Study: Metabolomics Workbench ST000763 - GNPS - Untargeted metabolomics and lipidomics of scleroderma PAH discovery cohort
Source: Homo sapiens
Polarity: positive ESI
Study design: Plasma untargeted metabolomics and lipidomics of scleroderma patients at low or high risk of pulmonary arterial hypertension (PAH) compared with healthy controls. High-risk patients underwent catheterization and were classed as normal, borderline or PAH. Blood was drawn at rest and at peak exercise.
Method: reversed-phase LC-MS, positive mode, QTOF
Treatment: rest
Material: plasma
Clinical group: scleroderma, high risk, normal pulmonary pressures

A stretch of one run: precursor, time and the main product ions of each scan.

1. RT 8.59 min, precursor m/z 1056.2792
[223.0611,1],
[266.9994,1],
[281.0514,3],
[297.0859,1],
[341.0167,4],
[355.0685,11],
[371.1000,13],
[429.0870,7],
[445.1226,9],
[503.1151,1],
[519.1407,2],
[593.1580,1],
[909.7130,1],
[1052.8904,1],
[1056.2712,100]

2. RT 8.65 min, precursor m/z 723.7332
[88.1133,38],
[250.2523,1],
[264.2689,4],
[282.2789,1],
[369.3526,6],
[370.3555,8],
[600.6034,2],
[608.5668,2],
[618.6174,30],
[624.6312,2],
[636.6266,13],
[723.7332,100]

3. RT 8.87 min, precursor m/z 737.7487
[88.1136,56],
[264.2681,11],
[282.2786,2],
[579.5366,1],
[614.6208,4],
[632.6331,57],
[650.6431,22],
[737.7463,100]

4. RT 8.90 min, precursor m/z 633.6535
[252.2677,8],
[253.2710,6],
[264.2686,100],
[265.2719,80],
[282.2781,14],
[283.2824,12],
[603.6255,11],
[615.6250,45],
[631.6061,3]

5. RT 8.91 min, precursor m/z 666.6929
[59.0628,11],
[59.0746,4],
[88.1121,10],
[102.1296,5],
[311.2980,7],
[313.2659,4],
[316.3097,5],
[337.2671,9],
[369.3483,9],
[551.4898,29],
[599.5530,5],
[630.5866,3],
[631.5510,13],
[648.6517,100],
[649.5518,8],
[649.5883,5],
[649.6101,7],
[649.6333,3]

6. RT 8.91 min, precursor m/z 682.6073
[161.1308,10],
[201.1680,9],
[255.2133,6],
[367.3355,93],
[383.3162,11],
[383.3394,15],
[385.3451,100],
[465.3877,11],
[509.1710,7],
[521.4741,9],
[609.4042,29],
[622.1863,16],
[647.5826,10],
[647.5938,20],
[665.4343,15],
[665.4764,36],
[665.5712,20],
[674.6254,12]

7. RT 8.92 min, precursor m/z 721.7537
[59.0618,1],
[88.1129,28],
[142.9502,1],
[266.2863,2],
[317.2143,2],
[369.3541,5],
[370.3552,7],
[451.2202,5],
[580.5331,9],
[606.5448,5],
[606.5706,1],
[616.6359,2],
[634.6449,13],
[658.6432,6],
[676.6352,1],
[686.6186,3],
[704.6901,2],
[721.7523,100]

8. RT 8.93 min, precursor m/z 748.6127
[88.1137,5],
[184.0718,9],
[369.3393,2],
[369.3569,4],
[381.3058,2],
[385.2814,1],
[432.3493,6],
[607.5513,3],
[607.5740,2],
[615.1776,2],
[616.1589,1],
[617.1746,2],
[629.5177,3],
[629.5486,2],
[649.4677,7],
[671.5797,2],
[731.5638,3],
[748.6149,100]

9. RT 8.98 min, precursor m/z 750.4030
[88.1131,4],
[616.1801,2],
[617.1779,10],
[709.3784,100],
[750.4059,16]

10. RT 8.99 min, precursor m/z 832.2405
[184.0733,4],
[207.0281,1],
[221.0832,3],
[266.9980,1],
[281.0515,6],
[295.1066,1],
[341.0182,2],
[355.0675,24],
[369.1174,1],
[400.9856,1],
[415.0387,2],
[429.0884,4],
[489.0565,1],
[503.1070,4],
[577.1232,2],
[772.0881,1],
[772.6099,1],
[832.2374,100]

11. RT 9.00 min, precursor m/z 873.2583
[59.0640,5],
[184.0738,5],
[504.3327,1],
[561.4770,1],
[573.4681,1],
[599.5054,1],
[613.4904,2],
[672.6196,1],
[786.6074,24],
[786.6741,1],
[813.4650,2],
[815.7067,1],
[855.6634,1],
[855.7059,1],
[855.7595,1],
[856.6846,1],
[856.7104,1],
[873.2656,100]

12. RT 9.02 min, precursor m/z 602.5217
[88.1132,54],
[212.1697,2],
[262.2416,1],
[417.2550,3],
[602.5190,100]
